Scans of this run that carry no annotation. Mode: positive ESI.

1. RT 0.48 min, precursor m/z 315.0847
136.9402  2, 136.9780  1, 150.9758  1, 194.9770  1, 233.0201  1, 233.1516  1, 241.1785  1, 279.1967  1, 297.1356  1, 315.0836  100

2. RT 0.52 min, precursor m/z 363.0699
136.9405  100, 294.9305  3, 303.0512  29

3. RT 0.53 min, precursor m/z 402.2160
88.1103  1, 135.0732  1, 136.9384  2, 138.9390  1, 165.0775  1, 212.0913  1, 239.0935  1, 245.1296  1, 304.1092  1, 304.1898  1, 320.1235  2, 335.2309  2, 342.0132  3, 343.1862  2, 349.2753  2, 358.2559  1, 367.2054  2, 367.2554  1, 367.2886  4, 376.2639  7, 385.1762  2, 385.2470  2, 385.2876  1, 402.2139  100

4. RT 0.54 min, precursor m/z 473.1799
59.0630  84, 153.0336  3, 180.0523  5, 182.1944  3, 283.0928  4, 343.1295  8, 399.2479  4, 415.2208  3, 473.1793  100

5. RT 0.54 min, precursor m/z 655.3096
262.1816  10, 280.2027  7, 280.2688  17, 325.0315  6, 328.1540  7, 329.1614  15, 330.1568  100, 364.1166  42, 366.1141  4, 398.2365  11, 399.1432  4, 399.2518  3, 409.1593  5, 414.2034  4, 414.2398  4, 415.2166  13, 425.1354  37, 437.1894  6, 573.0309  6, 599.2653  5, 655.3063  43

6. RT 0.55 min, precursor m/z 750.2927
364.1187  100, 425.1351  26, 750.2944  25

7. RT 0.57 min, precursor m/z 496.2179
398.2437  12, 414.2149  100, 496.2187  10

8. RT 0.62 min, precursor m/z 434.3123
59.0629  17, 119.0848  5, 120.0883  4, 121.0912  1, 135.0795  2, 136.0835  2, 137.0861  1, 282.1424  1, 283.1434  1, 376.2572  3, 417.2169  20, 434.3116  100

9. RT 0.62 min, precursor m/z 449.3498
74.0976  13, 133.0635  6, 134.0682  3, 279.1293  1, 280.1297  2, 297.1311  5, 298.1373  7, 302.1985  1, 376.2590  12, 432.2101  6, 449.3480  100

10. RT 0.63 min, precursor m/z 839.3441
425.1352  39, 453.1671  100, 463.3626  29, 464.3690  33, 839.3373  24

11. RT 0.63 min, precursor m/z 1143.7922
376.2593  61, 393.2864  100, 751.5096  30, 768.5374  82, 1143.7972  25

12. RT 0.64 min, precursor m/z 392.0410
81.0774  4, 113.0635  3, 113.1393  4, 149.0229  43, 150.0300  13, 163.1083  4, 167.0359  9, 169.0872  4, 279.1710  9, 308.1957  7, 357.2080  8, 374.2403  6, 375.0722  8, 375.2048  6, 375.2470  48, 376.2596  100, 377.2704  10

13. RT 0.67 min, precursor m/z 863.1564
300.2767  19, 376.2583  10, 432.2316  3, 453.1667  4, 460.4218  4, 487.9021  54, 488.1472  5, 488.3985  4, 599.5484  16, 675.5272  100, 676.0289  17, 863.1552  18

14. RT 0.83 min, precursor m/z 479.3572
88.1129  15, 89.1156  1, 102.1325  1, 103.1291  1, 111.0938  1, 230.2484  1, 300.2762  1, 308.1805  1, 341.1708  1, 341.1982  1, 359.1801  4, 392.2574  5, 419.2204  2, 421.2184  1, 437.1774  1, 438.1961  1, 447.2092  1, 462.2001  2, 462.2291  2, 479.3592  100

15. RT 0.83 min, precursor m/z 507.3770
140.1433  7, 263.7321  4, 300.2774  100, 347.2925  4, 460.4092  23, 460.4364  8, 486.4324  14, 507.3798  18

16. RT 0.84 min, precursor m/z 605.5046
230.2475  87, 605.4984  100

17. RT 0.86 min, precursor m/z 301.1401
57.0725  1, 58.0676  22, 59.0707  3, 123.1180  1, 140.1429  18, 141.1464  7, 153.0874  1, 180.9772  1, 208.1746  1, 209.1511  7, 210.1526  3, 235.1665  6, 236.1687  4, 240.2328  4, 259.1638  1, 261.1819  1, 262.1839  1, 263.7331  1, 264.2357  6, 264.7358  1, 275.1973  3, 276.2017  2, 301.1415  100

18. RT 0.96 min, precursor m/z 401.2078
59.0628  53, 88.1125  19, 89.1166  4, 239.1375  2, 240.1283  5, 299.1621  2, 319.1160  7, 319.2231  4, 340.9475  2, 341.0963  5, 341.2200  2, 366.3030  2, 383.2581  3, 383.3148  4, 401.2091  100

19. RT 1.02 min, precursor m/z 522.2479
88.1136  4, 105.0680  16, 119.0479  5, 129.0554  3, 202.1355  4, 244.2661  10, 265.1036  21, 304.2039  6, 305.2137  7, 337.2666  17, 385.1584  10, 460.4263  4, 479.2249  5, 487.2081  4, 504.2730  4, 504.3447  14, 505.2253  100, 505.3057  3, 505.3215  11

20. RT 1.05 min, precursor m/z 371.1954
59.0627  85, 88.1187  3, 122.0935  3, 178.1246  6, 178.1580  9, 191.1668  7, 234.1842  17, 268.2653  77, 274.2737  4, 275.2747  4, 275.2847  5, 309.0014  3, 314.2386  3, 353.2848  10, 354.2351  3, 354.2723  6, 354.3507  7, 371.2002  100

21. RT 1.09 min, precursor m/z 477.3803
59.0637  2, 60.0834  1, 102.1288  18, 197.1313  1, 336.2603  5, 358.2453  1, 376.2418  2, 376.2663  2, 386.1734  2, 460.3044  3, 477.3789  100

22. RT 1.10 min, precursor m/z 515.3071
59.0646  10, 102.1250  2, 270.2086  1, 274.2721  7, 301.1457  4, 433.2975  2, 442.1845  3, 498.3604  5, 515.3127  100

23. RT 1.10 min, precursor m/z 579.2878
300.7722  8, 301.1418  100, 579.2892  23

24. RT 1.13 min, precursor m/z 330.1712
91.0551  66, 149.0226  100, 205.0854  43, 239.0712  7, 289.1514  7, 295.2612  4, 312.1524  3, 313.1412  91

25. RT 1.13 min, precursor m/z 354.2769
59.0621  11, 88.1130  100, 137.0931  6, 234.1851  3, 243.2104  3, 249.1876  3, 301.2554  5, 319.2610  14, 337.2138  4, 337.2756  29, 354.2809  47

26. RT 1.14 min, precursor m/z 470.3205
67.0553  1, 85.0294  2, 88.1133  3, 102.1282  1, 113.0578  4, 117.0637  1, 131.0840  1, 173.1316  2, 185.0742  2, 230.2427  1, 247.1324  3, 274.2738  2, 369.3562  2, 409.1860  1, 410.1913  2, 411.1026  1, 411.1370  1, 411.1484  1, 411.2542  21, 417.3256  4, 434.0583  1, 435.3266  2, 452.2892  1, 452.3063  1, 453.2288  6, 453.3029  1, 453.3569  1, 470.3260  100

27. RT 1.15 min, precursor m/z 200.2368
54.9887  9, 71.9532  4, 98.9761  100, 140.0023  20, 158.9969  14, 159.0322  9, 200.2382  90

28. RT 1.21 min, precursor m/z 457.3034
59.0629  16, 88.1141  2, 133.1003  1, 159.1123  1, 161.1273  3, 200.2300  1, 213.1271  1, 215.1057  1, 229.1212  2, 230.2463  3, 299.1573  1, 337.2054  3, 341.2185  1, 396.9915  1, 397.1715  1, 397.2419  1, 399.1937  1, 399.2397  3, 399.2586  1, 399.3614  2, 440.2654  4, 440.2927  2, 457.3030  100

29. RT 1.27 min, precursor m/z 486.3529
71.0605  1, 88.1123  31, 122.1003  1, 140.1402  2, 230.2449  3, 230.2613  2, 272.2583  1, 299.1781  3, 384.0729  1, 399.2437  3, 401.1456  2, 423.9517  1, 426.2638  1, 427.2254  26, 441.3278  2, 468.1897  2, 469.2700  2, 469.3459  6, 486.3600  100

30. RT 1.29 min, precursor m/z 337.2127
59.0631  100, 135.0791  3, 203.1411  5, 215.1441  3, 266.1861  4, 279.0886  8, 296.2347  11, 337.2145  82

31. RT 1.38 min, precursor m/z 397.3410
59.0623  100, 88.1116  17, 101.0264  7, 107.0880  17, 119.0267  18, 119.0823  13, 121.0265  12, 124.0848  8, 133.0911  16, 135.0823  8, 142.0789  6, 149.0221  9, 149.0530  23, 149.0610  23, 149.0949  6, 173.0943  16, 175.0561  9, 247.1656  11, 263.1223  8, 274.2699  12, 315.1672  8, 340.9583  13, 379.2323  35, 379.3365  14, 397.3414  86

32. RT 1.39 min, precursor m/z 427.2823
59.0645  16, 88.1129  11, 102.1236  6, 105.0254  5, 173.0980  7, 186.1069  4, 203.1372  4, 215.1327  6, 215.1530  6, 262.9815  5, 265.1243  5, 269.2059  8, 278.1349  5, 287.2000  8, 287.2106  7, 287.2199  5, 292.1541  7, 321.1818  100, 323.2137  7, 335.2021  5, 339.1877  11, 386.0646  14, 386.0903  6, 386.1583  4, 391.2722  48, 409.2695  28, 410.3481  8, 427.2842  67

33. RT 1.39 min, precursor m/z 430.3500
59.0620  5, 67.0535  1, 85.0294  2, 88.1136  7, 102.1353  3, 256.2625  1, 347.0828  3, 363.2767  2, 363.2849  4, 372.3167  2, 377.3419  2, 384.3561  1, 395.2994  3, 412.3448  1, 413.2783  8, 413.3201  5, 413.3486  3, 430.3546  100

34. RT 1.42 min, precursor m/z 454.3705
88.1171  2, 89.0621  4, 133.0871  5, 155.1783  2, 177.1107  3, 199.2119  2, 243.2359  5, 283.1781  18, 287.2635  5, 300.3243  8, 313.2718  31, 339.2830  4, 339.2986  2, 381.2098  3, 394.2203  3, 401.3585  3, 413.2551  4, 413.2775  7, 437.3515  56, 437.4189  2, 437.4411  3, 454.3752  100

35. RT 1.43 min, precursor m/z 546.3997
89.0614  4, 121.0649  5, 133.0871  6, 165.0904  4, 177.1129  7, 184.0734  100, 247.2045  9, 291.2338  16, 317.2457  3, 403.2337  17, 459.2496  6, 485.2082  7, 528.3414  9, 529.3730  75

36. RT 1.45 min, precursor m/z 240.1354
55.0630  1, 59.0644  4, 84.0856  6, 85.0415  24, 97.0379  3, 98.9765  6, 106.0359  5, 113.0722  3, 116.9570  2, 121.0308  4, 127.0845  36, 139.0891  3, 149.0261  13, 155.1195  3, 157.9791  3, 158.0126  9, 164.0682  5, 164.0825  2, 180.9726  4, 180.9809  2, 181.0983  5, 198.0977  6, 198.1189  1, 198.1616  6, 223.1154  3, 223.1628  1, 240.1364  100

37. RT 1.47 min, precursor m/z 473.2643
59.0622  14, 102.1252  1, 391.2094  1, 414.2635  3, 473.2671  100

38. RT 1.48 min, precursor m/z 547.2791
59.0623  10, 104.1053  1, 119.0825  1, 121.0680  1, 125.0006  1, 133.0863  2, 165.0856  2, 177.1071  2, 178.1121  1, 184.0738  30, 185.0773  8, 209.1152  2, 248.1992  1, 291.2319  4, 292.2422  3, 336.2523  1, 379.2848  1, 383.1526  1, 403.2298  3, 404.2643  1, 487.2322  3, 529.3351  3, 529.3578  4, 529.3862  2, 530.3774  30, 545.5463  1, 545.6437  3, 547.2784  100

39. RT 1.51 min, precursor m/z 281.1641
121.0263  4, 122.0318  5, 123.0343  4, 149.0233  60, 150.0257  81, 151.0278  100, 205.0846  4, 206.0874  8, 207.0901  17, 239.1466  4, 263.2410  4, 281.1628  31

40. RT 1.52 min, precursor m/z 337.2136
59.0630  89, 135.0834  4, 159.0788  3, 172.1114  4, 187.1093  4, 215.1420  5, 279.0940  6, 337.2145  100

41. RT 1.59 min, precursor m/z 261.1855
93.0334  3, 98.9765  11, 99.9771  4, 107.0477  4, 121.0274  31, 121.0642  6, 134.0676  2, 135.0792  6, 136.0820  4, 140.0050  2, 141.0058  3, 145.0566  3, 149.0586  45, 149.0948  4, 158.9931  3, 159.0302  3, 159.9992  6, 160.0449  5, 163.0759  2, 163.1084  4, 175.1078  3, 177.0900  5, 191.1060  8, 203.1445  4, 203.1617  4, 219.0497  4, 243.1771  7, 261.1848  100

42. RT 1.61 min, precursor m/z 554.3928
184.0726  10, 478.3296  7, 496.3411  100, 554.3913  19

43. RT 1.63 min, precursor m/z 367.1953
59.0658  1, 88.1128  15, 89.0702  1, 89.1155  4, 98.9772  1, 105.0048  1, 133.0334  1, 149.0582  1, 155.0131  1, 179.0330  1, 191.0384  1, 192.0593  1, 231.0748  1, 259.1122  1, 279.1595  1, 280.1036  1, 308.1638  1, 322.3029  2, 349.3055  4, 367.1936  100

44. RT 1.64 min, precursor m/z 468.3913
89.0612  6, 133.0854  8, 177.1080  7, 239.1486  3, 282.2715  1, 283.1761  43, 352.3089  2, 367.2011  3, 425.2677  1, 451.3674  27, 468.3875  100

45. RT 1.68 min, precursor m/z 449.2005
59.0623  4, 340.7223  1, 368.3481  1, 389.1862  5, 389.2338  1, 389.2639  8, 390.2703  37, 414.2871  1, 449.1998  100

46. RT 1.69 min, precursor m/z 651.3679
184.0813  3, 301.1454  3, 373.2110  100, 510.3734  3, 522.3617  7

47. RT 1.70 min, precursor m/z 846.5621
415.2135  4, 457.2032  12, 459.2553  6, 518.2587  13, 518.3236  100, 531.2708  4, 661.6090  22, 846.5715  6

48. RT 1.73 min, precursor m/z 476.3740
85.0298  1, 195.0029  1, 313.2734  3, 364.1742  1, 415.2220  4, 418.3374  1, 420.2373  1, 433.2324  16, 441.3237  1, 459.2778  1, 476.3734  100

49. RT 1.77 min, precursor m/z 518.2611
104.1091  9, 313.2756  8, 381.3081  4, 457.2053  19, 459.2452  100, 475.2218  8, 518.2592  40

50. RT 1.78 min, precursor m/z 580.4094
184.0724  11, 301.1411  7, 302.1450  6, 504.3446  6, 522.3568  100, 580.4089  18

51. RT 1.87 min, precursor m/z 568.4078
184.0724  18, 492.3441  5, 510.3549  100, 568.4065  18

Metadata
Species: Mus musculus
Treatment: high-fat diet plus streptozotocin
Strain: C57BL/6
Material: dorsal root ganglia
Time: 24 weeks of age
Title: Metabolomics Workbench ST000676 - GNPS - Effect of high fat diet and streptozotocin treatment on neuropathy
